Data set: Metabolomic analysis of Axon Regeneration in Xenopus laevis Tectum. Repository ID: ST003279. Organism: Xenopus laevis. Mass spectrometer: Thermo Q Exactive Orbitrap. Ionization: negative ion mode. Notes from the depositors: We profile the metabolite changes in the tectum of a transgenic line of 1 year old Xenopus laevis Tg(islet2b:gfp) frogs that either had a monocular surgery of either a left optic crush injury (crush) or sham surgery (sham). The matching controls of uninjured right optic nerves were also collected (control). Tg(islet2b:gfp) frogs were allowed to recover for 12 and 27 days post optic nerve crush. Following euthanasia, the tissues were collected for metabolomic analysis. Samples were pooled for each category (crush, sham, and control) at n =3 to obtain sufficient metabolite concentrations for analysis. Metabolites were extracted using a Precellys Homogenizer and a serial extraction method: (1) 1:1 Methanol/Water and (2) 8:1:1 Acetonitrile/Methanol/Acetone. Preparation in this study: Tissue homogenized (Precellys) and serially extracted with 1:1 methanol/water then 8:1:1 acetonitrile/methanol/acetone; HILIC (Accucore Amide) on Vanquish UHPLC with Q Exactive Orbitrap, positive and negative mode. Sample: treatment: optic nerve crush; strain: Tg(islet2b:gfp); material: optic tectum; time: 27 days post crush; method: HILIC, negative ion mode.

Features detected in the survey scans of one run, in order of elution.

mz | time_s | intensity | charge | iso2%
178.8148 | 92 | 7.8e3 | - | -
199.8864 | 92 | 7.7e3 | - | -
214.1347 | 92 | 7.5e3 | - | -
188.8941 | 92 | 7.5e3 | - | -
176.8167 | 92 | 7.5e3 | - | -
220.8140 | 92 | 7.3e3 | - | -
163.8387 | 92 | 6.9e3 | - | -
122.8930 | 92 | 6.8e3 | - | -
188.9326 | 92 | 6.6e3 | - | -
384.9359 | 92 | 6.6e3 | - | -
186.1031 | 92 | 6.6e3 | - | -
248.8871 | 92 | 6.6e3 | - | -
211.9156 | 92 | 6.2e3 | - | -
232.7635 | 92 | 6.0e3 | - | -
325.1846 | 92 | 6.0e3 | - | -
121.9430 | 92 | 6.0e3 | - | -
200.1189 | 92 | 6.0e3 | - | -
218.8169 | 92 | 5.9e3 | - | -
179.9022 | 92 | 5.9e3 | - | -
277.1308 | 92 | 5.4e3 | - | -
170.9435 | 92 | 5.3e3 | - | -
126.8800 | 92 | 5.1e3 | - | -
215.8682 | 92 | 5.1e3 | - | -
186.8636 | 92 | 4.9e3 | - | -
203.8440 | 92 | 4.8e3 | - | -
144.8940 | 92 | 4.8e3 | - | -
452.9232 | 92 | 4.4e3 | - | -
188.8576 | 92 | 4.4e3 | - | -
263.1153 | 92 | 4.3e3 | - | -
163.8461 | 92 | 4.2e3 | - | -
234.7614 | 92 | 4.1e3 | - | -
159.8860 | 92 | 4.0e3 | - | -
173.0843 | 92 | 4.0e3 | - | -
214.8923 | 92 | 3.8e3 | - | -
314.1124 | 92 | 3.7e3 | - | -
256.0496 | 92 | 3.7e3 | - | -
116.0206 | 92 | 3.6e3 | - | -
215.8768 | 92 | 3.6e3 | - | -
265.9508 | 92 | 3.6e3 | - | -
124.9830 | 92 | 3.5e3 | - | -
206.9213 | 92 | 3.5e3 | - | -
243.9028 | 92 | 3.4e3 | - | -
238.9316 | 92 | 3.4e3 | - | -
196.8925 | 92 | 3.3e3 | - | -
236.0807 | 92 | 3.2e3 | - | -
249.9422 | 92 | 3.0e3 | - | -
117.0183 | 92 | 3.0e3 | - | -
209.9187 | 92 | 2.8e3 | - | -
288.0994 | 92 | 2.8e3 | - | -
326.8303 | 92 | 2.6e3 | - | -
153.8991 | 92 | 2.5e3 | - | -
175.9805 | 92 | 2.5e3 | - | -
116.9274 | 92 | 2.5e3 | - | -
152.9246 | 92 | 2.3e3 | - | -
104.9527 | 92 | 2.3e3 | - | -
177.0124 | 92 | 2.3e3 | - | -
335.8623 | 92 | 2.2e3 | - | -
108.9345 | 92 | 2.2e3 | - | -
250.8842 | 92 | 2.2e3 | - | -
213.9369 | 92 | 2.2e3 | - | -
353.8493 | 92 | 2.1e3 | - | -
174.8642 | 92 | 2.0e3 | - | -
126.9349 | 92 | 2.0e3 | - | -
194.9238 | 92 | 1.9e3 | - | -
181.8993 | 92 | 1.8e3 | - | -
194.1029 | 92 | 1.8e3 | - | -
267.9531 | 92 | 1.8e3 | - | -
178.9037 | 92 | 1.7e3 | - | -
71.0125 | 92 | 1.7e3 | - | -
468.8970 | 92 | 1.6e3 | - | -
236.7590 | 92 | 1.4e3 | - | -
87.7194 | 93 | 1.7e3 | - | -
130.9567 | 94 | 2.0e3 | - | -
87.7161 | 97 | 2.2e3 | - | -
191.8546 | 98 | 2.6e4 | - | -
421.2271 | 98 | 2.4e4 | - | -
128.9585 | 98 | 2.1e4 | - | -
82.9706 | 98 | 1.7e4 | - | -
146.9377 | 98 | 7.3e3 | - | -
325.1845 | 98 | 4.1e3 | - | -
167.8359 | 100 | 5.3e3 | - | -
194.8552 | 100 | 1.7e3 | - | -
87.7181 | 101 | 2.1e3 | - | -
171.8306 | 101 | 1.8e3 | - | -
789.4500 | 101 | 1.8e3 | - | -
107.9927 | 104 | 3.5e4 | - | -
82.9707 | 104 | 3.3e4 | - | -
193.8150 | 104 | 2.7e4 | - | -
180.9724 | 104 | 2.4e4 | - | -
93.0067 | 104 | 1.3e4 | - | -
142.8957 | 104 | 8.4e3 | - | -
102.9556 | 104 | 7.8e3 | - | -
135.9699 | 104 | 5.8e3 | - | -
87.7191 | 104 | 1.9e3 | - | -
87.7225 | 104 | 1.6e3 | - | -
635.8403 | 104 | 1.1e3 | - | -
421.2272 | 105 | 2.0e4 | 1 | -
248.9606 | 105 | 1.6e4 | - | -
159.8686 | 105 | 6.9e3 | - | -
264.9347 | 105 | 4.8e3 | - | -
247.8902 | 105 | 1.4e3 | - | -
168.8748 | 105 | 1.3e3 | - | -
441.5099 | 105 | 1.2e3 | - | -
257.8194 | 106 | 3.3e4 | - | -
255.8223 | 106 | 3.3e4 | - | -
221.8003 | 106 | 3.2e4 | - | -
138.8592 | 106 | 3.1e4 | - | -
185.8652 | 106 | 3.0e4 | - | -
115.0026 | 106 | 2.9e4 | - | -
223.7985 | 106 | 2.7e4 | 1 | 62
180.8991 | 106 | 2.4e4 | - | -
241.8990 | 106 | 2.4e4 | - | -
158.8459 | 106 | 2.4e4 | - | -
170.8702 | 106 | 2.3e4 | - | -
157.8716 | 106 | 2.2e4 | - | -
128.9586 | 106 | 2.0e4 | - | -
222.8296 | 106 | 1.8e4 | - | -
159.8779 | 106 | 1.8e4 | - | -
139.0010 | 106 | 1.7e4 | - | -
172.8672 | 106 | 1.7e4 | - | -
129.9748 | 106 | 1.7e4 | - | -
114.0163 | 106 | 1.6e4 | - | -
186.0015 | 106 | 1.4e4 | - | -
141.8672 | 106 | 1.2e4 | - | -
146.9651 | 106 | 1.2e4 | - | -
161.8750 | 106 | 1.2e4 | - | -
146.9378 | 106 | 1.2e4 | - | -
189.9311 | 106 | 1.2e4 | - | -
305.9636 | 106 | 1.1e4 | - | -
164.0041 | 106 | 1.0e4 | - | -
259.8165 | 106 | 1.0e4 | - | -
243.8994 | 106 | 1.0e4 | - | -
212.8844 | 106 | 1.0e4 | - | -
207.9183 | 106 | 9.4e3 | - | -
307.9610 | 106 | 9.2e3 | - | -
186.1032 | 106 | 8.9e3 | - | -
182.8962 | 106 | 8.9e3 | - | -
143.8642 | 106 | 8.7e3 | - | -
119.9459 | 106 | 8.6e3 | - | -
214.1347 | 106 | 7.5e3 | - | -
186.8971 | 106 | 7.4e3 | - | -
157.8702 | 106 | 7.3e3 | - | -
316.9482 | 106 | 7.0e3 | - | -
235.9261 | 106 | 6.4e3 | - | -
248.8871 | 106 | 6.0e3 | - | -
258.9161 | 106 | 5.9e3 | - | -
328.1282 | 106 | 5.7e3 | - | -
218.8169 | 106 | 5.7e3 | - | -
192.9283 | 106 | 5.5e3 | - | -
126.8800 | 106 | 5.2e3 | - | -
230.7662 | 106 | 5.2e3 | - | -
179.9022 | 106 | 5.1e3 | - | -
226.8238 | 106 | 5.0e3 | - | -
196.9465 | 106 | 5.0e3 | - | -
277.1309 | 106 | 5.0e3 | - | -
232.7638 | 106 | 4.8e3 | - | -
332.9222 | 106 | 4.7e3 | - | -
227.7938 | 106 | 4.7e3 | - | -
173.0844 | 106 | 4.4e3 | - | -
220.8141 | 106 | 4.3e3 | - | -
263.1153 | 106 | 4.3e3 | - | -
238.8582 | 106 | 4.0e3 | - | -
300.0969 | 106 | 4.0e3 | - | -
245.8949 | 106 | 3.8e3 | - | -
188.9327 | 106 | 3.7e3 | - | -
128.8770 | 106 | 3.6e3 | - | -
240.8554 | 106 | 3.4e3 | - | -
199.8864 | 106 | 3.4e3 | - | -
336.8592 | 106 | 3.2e3 | - | -
224.9087 | 106 | 2.8e3 | - | -
203.8440 | 106 | 2.8e3 | - | -
163.8462 | 106 | 2.8e3 | - | -
234.7614 | 106 | 2.8e3 | - | -
196.8925 | 106 | 2.4e3 | - | -
108.9345 | 106 | 2.4e3 | - | -
400.9098 | 106 | 2.3e3 | - | -
206.9214 | 106 | 2.3e3 | - | -
210.8837 | 106 | 2.3e3 | - | -
171.8704 | 106 | 2.3e3 | - | -
117.0182 | 106 | 1.9e3 | - | -
145.9408 | 106 | 1.9e3 | - | -
87.7237 | 106 | 1.9e3 | - | -
339.2003 | 106 | 1.8e3 | - | -
125.8981 | 106 | 1.8e3 | - | -
116.9275 | 106 | 1.7e3 | - | -
408.1800 | 106 | 1.7e3 | - | -
194.9239 | 106 | 1.5e3 | - | -
236.7590 | 106 | 1.5e3 | - | -
326.9036 | 106 | 1.4e3 | - | -
211.8306 | 106 | 1.3e3 | - | -
211.9156 | 106 | 1.3e3 | - | -
468.8971 | 106 | 1.3e3 | - | -
993.7248 | 106 | 1.0e3 | - | -
209.8335 | 107 | 1.6e4 | - | -
231.9316 | 107 | 1.1e4 | - | -
191.0000 | 107 | 8.6e3 | - | -
169.8733 | 107 | 4.2e3 | - | -
309.9588 | 107 | 3.9e3 | - | -
125.8992 | 107 | 3.4e3 | - | -
326.8304 | 107 | 3.0e3 | - | -
236.0807 | 107 | 2.9e3 | - | -
256.8222 | 107 | 2.0e3 | - | -
181.8994 | 107 | 2.0e3 | - | -
125.8720 | 107 | 2.0e3 | - | -
146.8910 | 107 | 1.9e3 | - | -
171.8308 | 107 | 1.9e3 | - | -
177.8442 | 107 | 1.8e3 | - | -
452.9234 | 107 | 1.7e3 | - | -
175.9806 | 107 | 1.5e3 | - | -
306.7727 | 107 | 1.4e3 | - | -
91.0115 | 107 | 8.1e2 | - | -
991.8977 | 109 | 1.5e3 | - | -
169.8344 | 110 | 2.5e3 | - | -
171.8313 | 110 | 2.5e3 | - | -
209.9187 | 111 | 1.0e3 | - | -
217.8653 | 114 | 2.2e3 | - | -
195.8053 | 114 | 2.0e3 | - | -
173.8284 | 114 | 1.6e3 | - | -
178.8798 | 114 | 1.4e3 | - | -
178.9036 | 114 | 1.1e3 | - | -
190.9279 | 115 | 3.2e4 | - | -
82.9706 | 115 | 2.8e4 | - | -
138.8592 | 115 | 2.2e4 | - | -
157.8717 | 115 | 1.3e4 | - | -
177.8649 | 115 | 8.6e3 | - | -
135.9700 | 115 | 8.0e3 | - | -
167.8359 | 115 | 7.5e3 | - | -
169.8328 | 115 | 7.2e3 | - | -
259.8165 | 115 | 6.1e3 | - | -
161.8750 | 115 | 5.8e3 | - | -
179.8618 | 115 | 4.3e3 | - | -
197.8124 | 115 | 3.1e3 | - | -
181.8601 | 115 | 2.9e3 | - | -
87.7163 | 115 | 2.6e3 | - | -
182.9880 | 115 | 2.3e3 | - | -
789.4380 | 115 | 2.2e3 | - | -
177.8441 | 115 | 2.2e3 | - | -
100.9038 | 115 | 2.1e3 | - | -
308.7697 | 115 | 1.3e3 | - | -
87.7140 | 115 | 1.1e3 | - | -
209.0039 | 115 | 1.1e3 | - | -
68.9944 | 116 | 1.4e4 | - | -
187.8938 | 116 | 1.7e3 | - | -
244.8069 | 116 | 1.3e3 | - | -
180.8990 | 117 | 9.7e3 | - | -
246.8049 | 117 | 1.6e3 | - | -
139.0010 | 119 | 2.6e4 | - | -
193.8151 | 120 | 2.9e4 | - | -
244.9854 | 120 | 2.5e4 | - | -
164.0040 | 120 | 1.4e4 | - | -
82.9528 | 120 | 7.6e3 | - | -
269.7462 | 120 | 4.2e3 | - | -
265.7502 | 120 | 3.3e3 | - | -
180.9887 | 120 | 2.2e3 | - | -
594.3227 | 120 | 2.1e3 | - | -
212.8828 | 120 | 1.3e3 | - | -
194.9881 | 121 | 9.2e3 | - | -
344.9793 | 121 | 8.5e3 | - | -
362.9701 | 121 | 1.8e3 | - | -
180.8990 | 122 | 2.7e4 | - | -
180.9724 | 122 | 2.4e4 | - | -
186.0014 | 122 | 1.9e4 | - | -
135.9700 | 122 | 1.2e4 | - | -
105.9593 | 122 | 5.7e3 | - | -
238.8582 | 122 | 4.9e3 | - | -
174.8643 | 122 | 3.5e3 | - | -
326.8302 | 122 | 3.2e3 | - | -
222.8112 | 122 | 2.5e3 | - | -
789.4626 | 122 | 2.4e3 | - | -
201.8212 | 122 | 2.3e3 | - | -
87.7187 | 122 | 2.1e3 | - | -
154.9229 | 122 | 1.8e3 | - | -
100.9027 | 122 | 1.7e3 | - | -
288.0881 | 122 | 1.6e3 | - | -
199.8232 | 122 | 1.5e3 | - | -
183.8477 | 122 | 1.4e3 | - | -
245.9888 | 123 | 1.4e3 | - | -
190.9968 | 123 | 1.1e3 | - | -
259.0012 | 124 | 1.9e3 | - | -
82.9529 | 125 | 2.7e4 | - | -
93.0067 | 125 | 2.5e4 | - | -
68.9944 | 125 | 2.0e4 | - | -
239.7603 | 125 | 1.7e4 | - | -
144.9909 | 125 | 1.5e4 | - | -
84.9499 | 125 | 1.2e4 | - | -
91.0044 | 125 | 7.4e3 | - | -
104.9527 | 125 | 5.1e3 | - | -
78.9176 | 125 | 4.5e3 | - | -
188.9326 | 125 | 3.7e3 | - | -
258.9849 | 125 | 3.5e3 | - | -
339.2002 | 125 | 3.5e3 | - | -
240.8554 | 125 | 3.3e3 | - | -
118.9297 | 125 | 3.1e3 | - | -
168.8748 | 125 | 2.5e3 | - | -
94.9239 | 125 | 2.5e3 | - | -
194.9238 | 125 | 2.4e3 | - | -
146.8910 | 125 | 2.2e3 | - | -
232.1091 | 125 | 2.1e3 | - | -
237.7651 | 125 | 1.8e3 | - | -
265.1482 | 125 | 1.7e3 | - | -
253.8269 | 125 | 1.5e3 | - | -
159.8443 | 125 | 1.4e3 | - | -
280.9087 | 125 | 1.3e3 | - | -
131.0353 | 125 | 1.1e3 | - | -
207.8364 | 126 | 3.4e4 | - | -
180.9725 | 126 | 3.2e4 | - | -
128.9586 | 126 | 3.1e4 | - | -
139.0010 | 126 | 3.1e4 | - | -
137.0082 | 126 | 2.9e4 | - | -
170.8702 | 126 | 2.8e4 | - | -
241.7578 | 126 | 2.8e4 | - | -
421.2272 | 126 | 2.7e4 | 1 | -
148.0065 | 126 | 2.3e4 | - | -
158.8460 | 126 | 2.2e4 | - | -
257.8194 | 126 | 2.2e4 | - | -
191.8547 | 126 | 2.1e4 | - | -
255.8223 | 126 | 2.0e4 | - | -
138.8592 | 126 | 2.0e4 | - | -
248.9606 | 126 | 1.9e4 | - | -
243.7553 | 126 | 1.9e4 | - | -
172.8672 | 126 | 1.6e4 | - | -
135.9701 | 126 | 1.5e4 | - | -
186.0015 | 126 | 1.5e4 | - | -
185.8652 | 126 | 1.5e4 | - | -
157.8714 | 126 | 1.4e4 | - | -
129.9748 | 126 | 1.4e4 | - | -
191.0000 | 126 | 1.4e4 | - | -
146.9378 | 126 | 1.4e4 | - | -
189.9311 | 126 | 1.3e4 | - | -
180.8117 | 126 | 1.3e4 | - | -
209.8335 | 126 | 1.2e4 | - | -
180.8129 | 126 | 1.2e4 | - | -
231.9316 | 126 | 1.0e4 | - | -
206.7891 | 126 | 9.3e3 | - | -
196.9466 | 126 | 9.1e3 | - | -
386.0750 | 126 | 9.0e3 | - | -
138.0046 | 126 | 8.6e3 | - | -
200.8050 | 126 | 8.2e3 | - | -
197.8894 | 126 | 8.2e3 | - | -
105.9593 | 126 | 7.7e3 | - | -
159.8779 | 126 | 7.6e3 | - | -
208.7862 | 126 | 7.6e3 | - | -
381.1606 | 126 | 7.5e3 | 1 | 34
182.8961 | 126 | 7.3e3 | - | -
204.7911 | 126 | 7.3e3 | - | -
245.7524 | 126 | 7.2e3 | - | -
126.8800 | 126 | 7.1e3 | - | -
235.9261 | 126 | 6.9e3 | - | -
259.8164 | 126 | 6.8e3 | - | -
264.9348 | 126 | 6.6e3 | - | -
141.8672 | 126 | 6.6e3 | - | -
182.8100 | 126 | 6.6e3 | - | -
252.0143 | 126 | 6.1e3 | - | -
258.9161 | 126 | 6.0e3 | - | -
325.1847 | 126 | 5.7e3 | - | -
134.0462 | 126 | 5.7e3 | - | -
277.1309 | 126 | 5.7e3 | - | -
233.8083 | 126 | 5.6e3 | - | -
220.8140 | 126 | 5.6e3 | - | -
124.9234 | 126 | 5.4e3 | - | -
267.7484 | 126 | 5.3e3 | - | -
144.8940 | 126 | 5.2e3 | - | -
254.0123 | 126 | 5.2e3 | - | -
298.9433 | 126 | 5.2e3 | - | -
161.8750 | 126 | 5.2e3 | - | -
231.8104 | 126 | 5.0e3 | - | -
263.1153 | 126 | 4.9e3 | - | -
126.9213 | 126 | 4.9e3 | - | -
249.0994 | 126 | 4.8e3 | - | -
173.0844 | 126 | 4.3e3 | - | -
211.0648 | 126 | 4.2e3 | - | -
179.9022 | 126 | 4.1e3 | - | -
224.9826 | 126 | 4.0e3 | - | -
190.0036 | 126 | 4.0e3 | - | -
169.8732 | 126 | 3.9e3 | - | -
222.7646 | 126 | 3.9e3 | - | -
215.8682 | 126 | 3.5e3 | - | -
197.8024 | 126 | 3.4e3 | - | -
336.8592 | 126 | 3.4e3 | - | -
148.9517 | 126 | 3.3e3 | - | -
225.8972 | 126 | 3.3e3 | - | -
170.0232 | 126 | 3.2e3 | - | -
174.0940 | 126 | 3.1e3 | - | -
275.8244 | 126 | 3.0e3 | - | -
236.0959 | 126 | 2.9e3 | - | -
224.7627 | 126 | 2.8e3 | - | -
161.8491 | 126 | 2.6e3 | - | -
145.9408 | 126 | 2.5e3 | - | -
236.0807 | 126 | 2.4e3 | - | -
208.9875 | 126 | 2.4e3 | - | -
194.1030 | 126 | 2.2e3 | - | -
179.8410 | 126 | 2.0e3 | - | -
87.7169 | 126 | 2.0e3 | - | -
197.8009 | 126 | 2.0e3 | - | -
121.0033 | 126 | 2.0e3 | - | -
249.9423 | 126 | 1.9e3 | - | -
209.0614 | 126 | 1.8e3 | - | -
231.0709 | 126 | 1.8e3 | - | -
329.1316 | 126 | 1.5e3 | - | -
199.8865 | 126 | 1.5e3 | - | -
